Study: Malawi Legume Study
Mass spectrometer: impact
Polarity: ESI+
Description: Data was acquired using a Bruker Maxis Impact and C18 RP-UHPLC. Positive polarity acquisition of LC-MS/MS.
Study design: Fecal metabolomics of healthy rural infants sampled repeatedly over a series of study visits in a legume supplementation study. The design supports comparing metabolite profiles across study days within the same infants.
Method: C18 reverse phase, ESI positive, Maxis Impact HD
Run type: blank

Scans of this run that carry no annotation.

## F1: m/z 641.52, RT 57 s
	mz 641.50 abund 0.98
	mz 641.42 abund 0.19
	mz 641.26 abund 0.10
	mz 603.03 abund 0.14
	mz 602.02 abund 1.00
	mz 601.96 abund 0.11
	mz 601.79 abund 0.11
	mz 582.02 abund 0.17
	mz 562.01 abund 0.19
	mz 551.96 abund 0.10
	mz 542.01 abund 0.14
	mz 540.90 abund 0.10
	mz 522.00 abund 0.10
	mz 393.97 abund 0.16
	mz 348.50 abund 0.26
	mz 317.98 abund 0.13
	mz 316.95 abund 0.14
	mz 311.94 abund 0.11
	mz 308.49 abund 0.14
	mz 298.99 abund 0.10
	mz 296.50 abund 0.10
	mz 278.79 abund 0.11
	mz 246.92 abund 0.12
	mz 232.98 abund 0.10
	mz 228.97 abund 0.10
	mz 191.96 abund 0.10
	mz 134.73 abund 0.10
	mz 125.99 abund 0.12

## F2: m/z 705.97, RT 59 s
	mz 705.97 abund 0.44
	mz 697.99 abund 0.03
	mz 657.97 abund 0.03
	mz 645.92 abund 0.03
	mz 645.01 abund 0.15
	mz 644.01 abund 1.00
	mz 643.70 abund 0.03
	mz 641.01 abund 0.03
	mz 634.04 abund 0.03
	mz 628.43 abund 0.03
	mz 622.03 abund 0.08
	mz 608.58 abund 0.03
	mz 603.30 abund 0.03
	mz 603.02 abund 0.03
	mz 602.02 abund 0.15
	mz 601.91 abund 0.03
	mz 588.16 abund 0.03
	mz 582.02 abund 0.05
	mz 540.01 abund 0.04
	mz 525.76 abund 0.03
	mz 397.52 abund 0.06
	mz 395.95 abund 0.03
	mz 372.97 abund 0.03
	mz 320.91 abund 0.02
	mz 310.95 abund 0.03
	mz 267.96 abund 0.03
	mz 248.97 abund 0.03
	mz 204.97 abund 0.03

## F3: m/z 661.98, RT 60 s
	mz 659.98 abund 0.46
	mz 650.03 abund 0.08
	mz 641.00 abund 0.36
	mz 623.05 abund 0.13
	mz 622.03 abund 1.00
	mz 602.03 abund 0.15
	mz 582.01 abund 0.25
	mz 566.12 abund 0.09
	mz 558.01 abund 0.09
	mz 540.01 abund 0.10
	mz 539.97 abund 0.11
	mz 518.96 abund 0.09
	mz 455.99 abund 0.08
	mz 373.98 abund 0.08
	mz 359.27 abund 0.12
	mz 334.93 abund 0.08
	mz 332.30 abund 0.10
	mz 327.50 abund 0.08
	mz 326.49 abund 0.10
	mz 299.00 abund 0.09
	mz 290.94 abund 0.10
	mz 287.95 abund 0.12
	mz 267.94 abund 0.08
	mz 263.95 abund 0.13
	mz 248.92 abund 0.10
	mz 202.98 abund 0.09
	mz 182.08 abund 0.09
	mz 174.99 abund 0.11

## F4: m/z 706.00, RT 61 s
	mz 705.98 abund 0.32
	mz 685.97 abund 0.07
	mz 680.95 abund 0.04
	mz 657.98 abund 0.04
	mz 645.01 abund 0.20
	mz 644.01 abund 1.00
	mz 622.07 abund 0.07
	mz 622.03 abund 0.07
	mz 620.74 abund 0.04
	mz 602.03 abund 0.23
	mz 586.89 abund 0.03
	mz 584.03 abund 0.05
	mz 582.00 abund 0.04
	mz 578.51 abund 0.05
	mz 540.01 abund 0.07
	mz 539.97 abund 0.04
	mz 518.00 abund 0.08
	mz 478.84 abund 0.03
	mz 475.94 abund 0.04
	mz 415.97 abund 0.04
	mz 415.17 abund 0.04
	mz 414.01 abund 0.04
	mz 371.96 abund 0.04
	mz 245.94 abund 0.06
	mz 212.92 abund 0.05
	mz 209.00 abund 0.04
	mz 191.03 abund 0.04
	mz 188.01 abund 0.04

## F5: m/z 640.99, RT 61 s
	mz 641.24 abund 0.08
	mz 641.01 abund 1.00
	mz 638.01 abund 0.11
	mz 637.97 abund 0.15
	mz 617.96 abund 0.09
	mz 603.03 abund 0.14
	mz 602.03 abund 0.91
	mz 582.02 abund 0.10
	mz 514.91 abund 0.08
	mz 477.98 abund 0.15
	mz 471.86 abund 0.08
	mz 467.86 abund 0.10
	mz 455.99 abund 0.11
	mz 428.99 abund 0.09
	mz 407.74 abund 0.08
	mz 349.02 abund 0.09
	mz 347.51 abund 0.09
	mz 337.10 abund 0.08
	mz 299.95 abund 0.08
	mz 290.94 abund 0.12
	mz 264.46 abund 0.10
	mz 254.92 abund 0.11
	mz 247.96 abund 0.09
	mz 247.93 abund 0.13
	mz 215.92 abund 0.10
	mz 212.92 abund 0.10
	mz 207.96 abund 0.10
	mz 185.95 abund 0.11

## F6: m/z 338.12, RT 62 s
	mz 338.11 abund 1.00
	mz 334.95 abund 0.24
	mz 334.27 abund 0.11
	mz 332.97 abund 0.15
	mz 331.21 abund 0.12
	mz 314.05 abund 0.14
	mz 307.96 abund 0.15
	mz 289.12 abund 0.12
	mz 229.02 abund 0.10
	mz 227.13 abund 0.10
	mz 214.92 abund 0.09
	mz 201.01 abund 0.10
	mz 150.01 abund 0.14
	mz 141.12 abund 0.12
	mz 115.03 abund 0.13

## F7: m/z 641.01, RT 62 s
	mz 641.23 abund 0.04
	mz 641.00 abund 1.00
	mz 637.96 abund 0.06
	mz 637.63 abund 0.04
	mz 624.40 abund 0.04
	mz 619.96 abund 0.04
	mz 604.02 abund 0.04
	mz 602.02 abund 0.50
	mz 583.06 abund 0.05
	mz 583.02 abund 0.05
	mz 582.02 abund 0.07
	mz 562.01 abund 0.04
	mz 536.39 abund 0.04
	mz 522.00 abund 0.06
	mz 518.00 abund 0.04
	mz 501.99 abund 0.06
	mz 477.86 abund 0.04
	mz 448.90 abund 0.06
	mz 430.88 abund 0.05
	mz 375.02 abund 0.04
	mz 373.99 abund 0.05
	mz 327.24 abund 0.05
	mz 318.50 abund 0.04
	mz 317.50 abund 0.05
	mz 312.94 abund 0.04
	mz 307.49 abund 0.04
	mz 274.94 abund 0.04
	mz 270.91 abund 0.06

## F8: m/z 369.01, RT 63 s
	mz 369.35 abund 0.14
	mz 369.02 abund 0.08
	mz 367.29 abund 0.10
	mz 360.01 abund 0.10
	mz 357.51 abund 0.30
	mz 349.01 abund 0.13
	mz 348.50 abund 1.00
	mz 347.51 abund 0.18
	mz 347.44 abund 0.08
	mz 344.56 abund 0.08
	mz 338.50 abund 0.22
	mz 338.38 abund 0.09
	mz 331.96 abund 0.08
	mz 331.57 abund 0.09
	mz 329.49 abund 0.07
	mz 328.85 abund 0.07
	mz 328.50 abund 0.12
	mz 327.49 abund 0.08
	mz 319.49 abund 0.07
	mz 316.50 abund 0.07
	mz 297.49 abund 0.14
	mz 282.00 abund 0.07
	mz 276.47 abund 0.07
	mz 247.93 abund 0.18
	mz 188.10 abund 0.07
	mz 177.11 abund 0.08
	mz 170.97 abund 0.11
	mz 147.12 abund 0.10

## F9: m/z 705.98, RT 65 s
	mz 705.99 abund 0.45
	mz 685.97 abund 0.07
	mz 677.99 abund 0.05
	mz 646.49 abund 0.05
	mz 646.01 abund 0.05
	mz 645.01 abund 0.18
	mz 644.01 abund 1.00
	mz 643.95 abund 0.08
	mz 641.49 abund 0.07
	mz 640.00 abund 0.06
	mz 638.95 abund 0.05
	mz 623.82 abund 0.05
	mz 616.55 abund 0.07
	mz 602.03 abund 0.24
	mz 518.00 abund 0.14
	mz 504.46 abund 0.06
	mz 498.99 abund 0.09
	mz 482.56 abund 0.05
	mz 464.42 abund 0.06
	mz 429.93 abund 0.05
	mz 397.52 abund 0.08
	mz 374.96 abund 0.08
	mz 371.96 abund 0.05
	mz 287.95 abund 0.06
	mz 280.82 abund 0.05
	mz 230.91 abund 0.05
	mz 212.91 abund 0.05
	mz 180.04 abund 0.05

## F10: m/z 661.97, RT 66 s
	mz 659.99 abund 0.35
	mz 650.02 abund 0.08
	mz 642.04 abund 0.12
	mz 641.52 abund 0.08
	mz 641.00 abund 0.38
	mz 623.02 abund 0.09
	mz 622.02 abund 1.00
	mz 602.01 abund 0.21
	mz 573.23 abund 0.10
	mz 558.01 abund 0.19
	mz 553.63 abund 0.09
	mz 540.01 abund 0.23
	mz 495.99 abund 0.10
	mz 482.43 abund 0.09
	mz 459.98 abund 0.08
	mz 455.98 abund 0.08
	mz 420.82 abund 0.08
	mz 405.86 abund 0.08
	mz 393.94 abund 0.08
	mz 332.04 abund 0.11
	mz 331.95 abund 0.19
	mz 290.92 abund 0.07
	mz 288.99 abund 0.10
	mz 282.00 abund 0.07
	mz 274.93 abund 0.11
	mz 246.92 abund 0.11
	mz 244.94 abund 0.08
	mz 226.92 abund 0.09

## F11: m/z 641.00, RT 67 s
	mz 641.00 abund 1.00
	mz 640.90 abund 0.10
	mz 640.85 abund 0.07
	mz 622.04 abund 0.06
	mz 619.96 abund 0.08
	mz 603.01 abund 0.14
	mz 602.02 abund 0.54
	mz 599.98 abund 0.05
	mz 584.00 abund 0.05
	mz 582.02 abund 0.14
	mz 562.01 abund 0.11
	mz 522.01 abund 0.05
	mz 518.01 abund 0.10
	mz 455.99 abund 0.07
	mz 437.49 abund 0.06
	mz 435.98 abund 0.06
	mz 371.96 abund 0.09
	mz 354.96 abund 0.09
	mz 331.22 abund 0.07
	mz 327.50 abund 0.06
	mz 306.49 abund 0.06
	mz 290.93 abund 0.07
	mz 288.00 abund 0.07
	mz 280.99 abund 0.06
	mz 266.99 abund 0.09
	mz 246.92 abund 0.07
	mz 201.96 abund 0.07
	mz 94.22 abund 0.07

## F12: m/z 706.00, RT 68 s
	mz 705.98 abund 0.80
	mz 702.85 abund 0.05
	mz 685.98 abund 0.08
	mz 677.99 abund 0.05
	mz 662.79 abund 0.05
	mz 650.02 abund 0.07
	mz 648.87 abund 0.05
	mz 645.02 abund 0.27
	mz 644.01 abund 1.00
	mz 643.87 abund 0.07
	mz 622.02 abund 0.09
	mz 617.88 abund 0.07
	mz 603.02 abund 0.08
	mz 602.97 abund 0.08
	mz 602.02 abund 0.22
	mz 579.09 abund 0.06
	mz 539.99 abund 0.06
	mz 498.00 abund 0.05
	mz 491.94 abund 0.06
	mz 460.99 abund 0.06
	mz 414.99 abund 0.06
	mz 366.95 abund 0.06
	mz 325.22 abund 0.07
	mz 311.94 abund 0.06
	mz 304.00 abund 0.05
	mz 225.93 abund 0.05
	mz 193.91 abund 0.05
	mz 84.96 abund 0.05

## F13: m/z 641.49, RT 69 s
	mz 641.51 abund 0.52
	mz 637.98 abund 0.12
	mz 635.99 abund 0.11
	mz 622.02 abund 0.15
	mz 603.02 abund 0.21
	mz 602.02 abund 1.00
	mz 597.96 abund 0.16
	mz 591.99 abund 0.12
	mz 583.02 abund 0.15
	mz 582.02 abund 0.12
	mz 573.94 abund 0.18
	mz 571.00 abund 0.12
	mz 562.01 abund 0.20
	mz 552.81 abund 0.12
	mz 538.94 abund 0.11
	mz 538.01 abund 0.17
	mz 502.97 abund 0.16
	mz 500.00 abund 0.19
	mz 455.99 abund 0.20
	mz 393.96 abund 0.14
	mz 373.98 abund 0.15
	mz 327.50 abund 0.15
	mz 318.49 abund 0.21
	mz 307.50 abund 0.12
	mz 297.49 abund 0.12
	mz 247.93 abund 0.16
	mz 189.01 abund 0.10
	mz 182.97 abund 0.12

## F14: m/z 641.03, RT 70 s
	mz 641.12 abund 0.11
	mz 641.00 abund 1.00
	mz 640.94 abund 0.09
	mz 637.97 abund 0.08
	mz 617.99 abund 0.09
	mz 603.03 abund 0.18
	mz 602.03 abund 0.97
	mz 581.96 abund 0.08
	mz 579.46 abund 0.09
	mz 562.01 abund 0.30
	mz 542.02 abund 0.15
	mz 540.00 abund 0.08
	mz 538.01 abund 0.09
	mz 519.99 abund 0.10
	mz 517.97 abund 0.13
	mz 508.92 abund 0.09
	mz 391.95 abund 0.10
	mz 335.96 abund 0.07
	mz 318.49 abund 0.08
	mz 316.99 abund 0.08
	mz 289.94 abund 0.09
	mz 268.01 abund 0.09
	mz 248.91 abund 0.10
	mz 244.94 abund 0.08
	mz 228.90 abund 0.08
	mz 205.93 abund 0.08
	mz 148.98 abund 0.08
	mz 125.98 abund 0.13

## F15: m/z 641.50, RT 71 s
	mz 641.51 abund 0.18
	mz 641.32 abund 0.06
	mz 603.02 abund 0.08
	mz 602.02 abund 1.00
	mz 597.96 abund 0.06
	mz 582.01 abund 0.09
	mz 542.00 abund 0.11
	mz 541.93 abund 0.08
	mz 538.03 abund 0.10
	mz 518.01 abund 0.17
	mz 457.99 abund 0.07
	mz 435.99 abund 0.05
	mz 405.44 abund 0.06
	mz 391.99 abund 0.07
	mz 339.22 abund 0.06
	mz 330.93 abund 0.05
	mz 329.50 abund 0.06
	mz 313.95 abund 0.06
	mz 311.88 abund 0.06
	mz 306.49 abund 0.11
	mz 298.50 abund 0.06
	mz 288.47 abund 0.06
	mz 248.98 abund 0.08
	mz 232.93 abund 0.07
	mz 229.92 abund 0.10
	mz 227.94 abund 0.08
	mz 191.96 abund 0.06
	mz 140.92 abund 0.07

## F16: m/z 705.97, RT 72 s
	mz 705.98 abund 0.69
	mz 685.96 abund 0.07
	mz 645.02 abund 0.26
	mz 644.27 abund 0.05
	mz 644.01 abund 1.00
	mz 641.53 abund 0.05
	mz 641.01 abund 0.09
	mz 623.02 abund 0.04
	mz 622.02 abund 0.10
	mz 603.03 abund 0.05
	mz 602.83 abund 0.04
	mz 602.03 abund 0.26
	mz 563.22 abund 0.05
	mz 563.01 abund 0.06
	mz 558.01 abund 0.05
	mz 533.96 abund 0.04
	mz 467.94 abund 0.04
	mz 456.98 abund 0.05
	mz 397.52 abund 0.05
	mz 381.17 abund 0.05
	mz 378.90 abund 0.05
	mz 351.97 abund 0.05
	mz 331.97 abund 0.06
	mz 278.01 abund 0.04
	mz 242.98 abund 0.06
	mz 240.87 abund 0.04
	mz 228.91 abund 0.06
	mz 173.00 abund 0.05

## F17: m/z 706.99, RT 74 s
	mz 706.98 abund 0.20
	mz 686.02 abund 0.10
	mz 645.01 abund 0.08
	mz 644.01 abund 1.00
	mz 643.91 abund 0.08
	mz 641.01 abund 0.07
	mz 623.04 abund 0.06
	mz 622.01 abund 0.07
	mz 611.14 abund 0.07
	mz 606.31 abund 0.06
	mz 603.03 abund 0.06
	mz 602.03 abund 0.31
	mz 582.01 abund 0.11
	mz 559.97 abund 0.07
	mz 540.00 abund 0.10
	mz 497.95 abund 0.06
	mz 475.93 abund 0.06
	mz 449.95 abund 0.12
	mz 436.00 abund 0.10
	mz 414.04 abund 0.10
	mz 388.90 abund 0.06
	mz 297.49 abund 0.05
	mz 292.00 abund 0.07
	mz 288.93 abund 0.07
	mz 263.94 abund 0.07
	mz 88.11 abund 0.06
	mz 88.10 abund 0.06
	mz 86.10 abund 0.06

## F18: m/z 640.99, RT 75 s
	mz 641.22 abund 0.04
	mz 641.01 abund 1.00
	mz 639.00 abund 0.03
	mz 637.98 abund 0.03
	mz 617.98 abund 0.06
	mz 603.03 abund 0.06
	mz 602.03 abund 0.30
	mz 587.43 abund 0.05
	mz 582.02 abund 0.06
	mz 570.53 abund 0.04
	mz 562.02 abund 0.04
	mz 560.43 abund 0.04
	mz 538.00 abund 0.03
	mz 520.00 abund 0.05
	mz 518.01 abund 0.10
	mz 502.56 abund 0.05
	mz 479.97 abund 0.05
	mz 435.98 abund 0.09
	mz 432.91 abund 0.04
	mz 391.99 abund 0.04
	mz 374.35 abund 0.05
	mz 373.96 abund 0.05
	mz 317.50 abund 0.03
	mz 308.49 abund 0.04
	mz 301.06 abund 0.04
	mz 268.98 abund 0.03
	mz 212.90 abund 0.04
	mz 127.44 abund 0.05

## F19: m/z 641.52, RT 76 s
	mz 641.51 abund 0.36
	mz 620.82 abund 0.08
	mz 603.03 abund 0.12
	mz 602.03 abund 1.00
	mz 597.97 abund 0.06
	mz 582.01 abund 0.10
	mz 581.95 abund 0.08
	mz 579.95 abund 0.08
	mz 562.02 abund 0.14
	mz 540.00 abund 0.07
	mz 538.03 abund 0.06
	mz 522.01 abund 0.06
	mz 518.02 abund 0.08
	mz 500.02 abund 0.07
	mz 403.50 abund 0.06
	mz 397.89 abund 0.07
	mz 393.97 abund 0.07
	mz 379.27 abund 0.08
	mz 349.21 abund 0.06
	mz 329.96 abund 0.07
	mz 327.50 abund 0.06
	mz 309.67 abund 0.07
	mz 308.49 abund 0.07
	mz 290.89 abund 0.07
	mz 228.97 abund 0.06
	mz 206.97 abund 0.06
	mz 205.96 abund 0.06
	mz 192.45 abund 0.06

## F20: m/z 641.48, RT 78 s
	mz 641.50 abund 0.12
	mz 637.96 abund 0.09
	mz 622.03 abund 0.12
	mz 607.76 abund 0.09
	mz 603.02 abund 0.08
	mz 602.02 abund 1.00
	mz 595.95 abund 0.09
	mz 587.40 abund 0.09
	mz 582.01 abund 0.18
	mz 581.77 abund 0.10
	mz 563.00 abund 0.10
	mz 561.97 abund 0.08
	mz 540.00 abund 0.12
	mz 538.01 abund 0.15
	mz 518.00 abund 0.22
	mz 474.00 abund 0.12
	mz 472.74 abund 0.09
	mz 415.97 abund 0.12
	mz 394.95 abund 0.12
	mz 394.00 abund 0.09
	mz 351.78 abund 0.08
	mz 332.94 abund 0.08
	mz 308.99 abund 0.08
	mz 307.49 abund 0.10
	mz 298.49 abund 0.28
	mz 296.49 abund 0.10
	mz 203.96 abund 0.09
	mz 168.00 abund 0.16

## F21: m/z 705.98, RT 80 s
	mz 705.98 abund 0.72
	mz 685.97 abund 0.18
	mz 645.01 abund 0.13
	mz 644.01 abund 1.00
	mz 622.05 abund 0.17
	mz 622.02 abund 0.14
	mz 602.42 abund 0.08
	mz 602.02 abund 0.30
	mz 558.38 abund 0.08
	mz 555.88 abund 0.06
	mz 539.99 abund 0.07
	mz 538.01 abund 0.09
	mz 518.01 abund 0.12
	mz 478.01 abund 0.10
	mz 460.91 abund 0.09
	mz 455.98 abund 0.09
	mz 436.00 abund 0.09
	mz 397.52 abund 0.07
	mz 391.98 abund 0.11
	mz 336.95 abund 0.09
	mz 309.96 abund 0.06
	mz 294.00 abund 0.06
	mz 279.95 abund 0.06
	mz 230.90 abund 0.07
	mz 228.99 abund 0.10
	mz 88.11 abund 0.08
	mz 87.06 abund 0.09
	mz 84.96 abund 0.06

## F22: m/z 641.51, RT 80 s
	mz 641.50 abund 0.31
	mz 641.25 abund 0.07
	mz 637.97 abund 0.07
	mz 603.03 abund 0.22
	mz 602.02 abund 1.00
	mz 582.02 abund 0.18
	mz 540.00 abund 0.07
	mz 521.99 abund 0.08
	mz 518.00 abund 0.24
	mz 512.95 abund 0.08
	mz 479.96 abund 0.06
	mz 455.99 abund 0.13
	mz 436.40 abund 0.07
	mz 415.97 abund 0.11
	mz 371.99 abund 0.10
	mz 336.60 abund 0.07
	mz 332.50 abund 0.06
	mz 329.96 abund 0.10
	mz 327.96 abund 0.07
	mz 327.50 abund 0.12
	mz 319.01 abund 0.06
	mz 297.71 abund 0.07
	mz 287.95 abund 0.06
	mz 287.48 abund 0.06
	mz 254.93 abund 0.10
	mz 247.94 abund 0.09
	mz 192.36 abund 0.07
	mz 152.35 abund 0.07

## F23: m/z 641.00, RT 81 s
	mz 641.22 abund 0.04
	mz 641.00 abund 1.00
	mz 640.92 abund 0.03
	mz 640.75 abund 0.04
	mz 622.02 abund 0.04
	mz 603.02 abund 0.04
	mz 602.02 abund 0.31
	mz 582.01 abund 0.04
	mz 562.02 abund 0.07
	mz 542.46 abund 0.04
	mz 542.00 abund 0.03
	mz 540.94 abund 0.03
	mz 535.69 abund 0.04
	mz 485.90 abund 0.03
	mz 475.99 abund 0.03
	mz 472.79 abund 0.04
	mz 415.96 abund 0.03
	mz 393.97 abund 0.03
	mz 391.96 abund 0.03
	mz 357.51 abund 0.08
	mz 354.04 abund 0.03
	mz 331.22 abund 0.04
	mz 306.48 abund 0.04
	mz 286.49 abund 0.04
	mz 268.15 abund 0.03
	mz 265.95 abund 0.05
	mz 259.93 abund 0.03
	mz 255.47 abund 0.04

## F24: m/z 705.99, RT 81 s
	mz 705.99 abund 0.41
	mz 705.92 abund 0.11
	mz 663.80 abund 0.05
	mz 645.02 abund 0.07
	mz 644.30 abund 0.04
	mz 644.01 abund 1.00
	mz 643.87 abund 0.09
	mz 641.01 abund 0.04
	mz 622.04 abund 0.07
	mz 602.02 abund 0.24
	mz 581.99 abund 0.04
	mz 579.24 abund 0.04
	mz 565.23 abund 0.04
	mz 540.00 abund 0.05
	mz 499.03 abund 0.05
	mz 496.99 abund 0.05
	mz 434.36 abund 0.04
	mz 409.35 abund 0.05
	mz 399.03 abund 0.04
	mz 397.52 abund 0.09
	mz 397.45 abund 0.05
	mz 382.94 abund 0.04
	mz 375.06 abund 0.05
	mz 371.98 abund 0.04
	mz 301.87 abund 0.06
	mz 206.05 abund 0.06
	mz 145.02 abund 0.04
	mz 88.11 abund 0.09

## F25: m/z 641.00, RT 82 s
	mz 641.00 abund 1.00
	mz 640.91 abund 0.04
	mz 622.04 abund 0.05
	mz 604.90 abund 0.04
	mz 603.02 abund 0.06
	mz 602.02 abund 0.39
	mz 594.81 abund 0.04
	mz 582.02 abund 0.11
	mz 571.36 abund 0.04
	mz 562.02 abund 0.06
	mz 521.00 abund 0.08
	mz 501.99 abund 0.05
	mz 487.53 abund 0.04
	mz 456.00 abund 0.07
	mz 427.94 abund 0.04
	mz 395.96 abund 0.04
	mz 376.94 abund 0.04
	mz 360.12 abund 0.04
	mz 337.49 abund 0.04
	mz 333.03 abund 0.04
	mz 329.95 abund 0.04
	mz 317.49 abund 0.04
	mz 306.01 abund 0.06
	mz 269.94 abund 0.04
	mz 266.93 abund 0.04
	mz 249.94 abund 0.06
	mz 234.96 abund 0.05
	mz 212.92 abund 0.04

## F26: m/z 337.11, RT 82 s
	mz 337.11 abund 1.00
	mz 331.21 abund 0.09
	mz 311.92 abund 0.06
	mz 289.14 abund 0.05
	mz 288.06 abund 0.05
	mz 275.12 abund 0.08
	mz 242.90 abund 0.05
	mz 232.99 abund 0.12
	mz 229.04 abund 0.06
	mz 222.85 abund 0.05
	mz 199.04 abund 0.05
	mz 196.92 abund 0.08
	mz 195.01 abund 0.05
	mz 134.92 abund 0.09

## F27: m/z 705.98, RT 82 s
	mz 706.35 abund 0.05
	mz 705.98 abund 0.51
	mz 685.92 abund 0.04
	mz 655.97 abund 0.04
	mz 646.02 abund 0.07
	mz 645.01 abund 0.13
	mz 644.16 abund 0.04
	mz 644.01 abund 1.00
	mz 622.01 abund 0.06
	mz 602.02 abund 0.17
	mz 587.17 abund 0.04
	mz 582.03 abund 0.08
	mz 569.93 abund 0.04
	mz 540.00 abund 0.05
	mz 530.03 abund 0.05
	mz 524.74 abund 0.05
	mz 518.01 abund 0.06
	mz 398.53 abund 0.04
	mz 397.52 abund 0.05
	mz 394.32 abund 0.05
	mz 329.44 abund 0.05
	mz 310.02 abund 0.04
	mz 289.95 abund 0.05
	mz 267.94 abund 0.04
	mz 236.97 abund 0.04
	mz 168.00 abund 0.04
	mz 105.43 abund 0.04
	mz 96.15 abund 0.06

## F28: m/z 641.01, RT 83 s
	mz 641.00 abund 1.00
	mz 637.97 abund 0.07
	mz 622.03 abund 0.03
	mz 603.04 abund 0.04
	mz 602.02 abund 0.30
	mz 582.02 abund 0.04
	mz 566.91 abund 0.04
	mz 562.03 abund 0.04
	mz 562.00 abund 0.03
	mz 540.01 abund 0.05
	mz 531.79 abund 0.03
	mz 527.69 abund 0.04
	mz 518.01 abund 0.08
	mz 517.96 abund 0.04
	mz 501.99 abund 0.03
	mz 478.84 abund 0.03
	mz 476.71 abund 0.03
	mz 371.96 abund 0.03
	mz 317.39 abund 0.04
	mz 311.93 abund 0.04
	mz 307.96 abund 0.03
	mz 297.65 abund 0.05
	mz 288.49 abund 0.03
	mz 287.94 abund 0.03
	mz 269.94 abund 0.04
	mz 247.95 abund 0.04
	mz 183.94 abund 0.03
	mz 159.08 abund 0.03

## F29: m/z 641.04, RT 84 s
	mz 641.00 abund 1.00
	mz 622.03 abund 0.06
	mz 602.02 abund 0.60
	mz 601.17 abund 0.06
	mz 582.02 abund 0.17
	mz 540.01 abund 0.08
	mz 527.13 abund 0.08
	mz 522.00 abund 0.09
	mz 517.23 abund 0.05
	mz 416.01 abund 0.06
	mz 350.94 abund 0.05
	mz 334.96 abund 0.06
	mz 330.99 abund 0.08
	mz 327.50 abund 0.08
	mz 317.49 abund 0.14
	mz 299.55 abund 0.07
	mz 299.50 abund 0.06
	mz 287.94 abund 0.05
	mz 268.92 abund 0.06
	mz 254.92 abund 0.06
	mz 247.94 abund 0.06
	mz 222.98 abund 0.05
	mz 212.92 abund 0.08
	mz 204.96 abund 0.05
	mz 198.88 abund 0.06
	mz 186.96 abund 0.08
	mz 154.98 abund 0.05
	mz 120.05 abund 0.05

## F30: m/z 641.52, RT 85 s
	mz 641.51 abund 0.66
	mz 641.20 abund 0.08
	mz 639.99 abund 0.10
	mz 637.98 abund 0.11
	mz 631.02 abund 0.14
	mz 622.02 abund 0.15
	mz 619.97 abund 0.10
	mz 603.03 abund 0.17
	mz 602.02 abund 1.00
	mz 586.42 abund 0.08
	mz 583.02 abund 0.09
	mz 571.84 abund 0.08
	mz 542.00 abund 0.18
	mz 522.00 abund 0.10
	mz 475.99 abund 0.13
	mz 435.99 abund 0.08
	mz 419.49 abund 0.08
	mz 353.96 abund 0.08
	mz 352.01 abund 0.09
	mz 348.50 abund 0.29
	mz 328.51 abund 0.11
	mz 314.05 abund 0.09
	mz 309.95 abund 0.10
	mz 296.94 abund 0.11
	mz 291.94 abund 0.09
	mz 228.97 abund 0.09
	mz 218.00 abund 0.09
	mz 179.01 abund 0.08
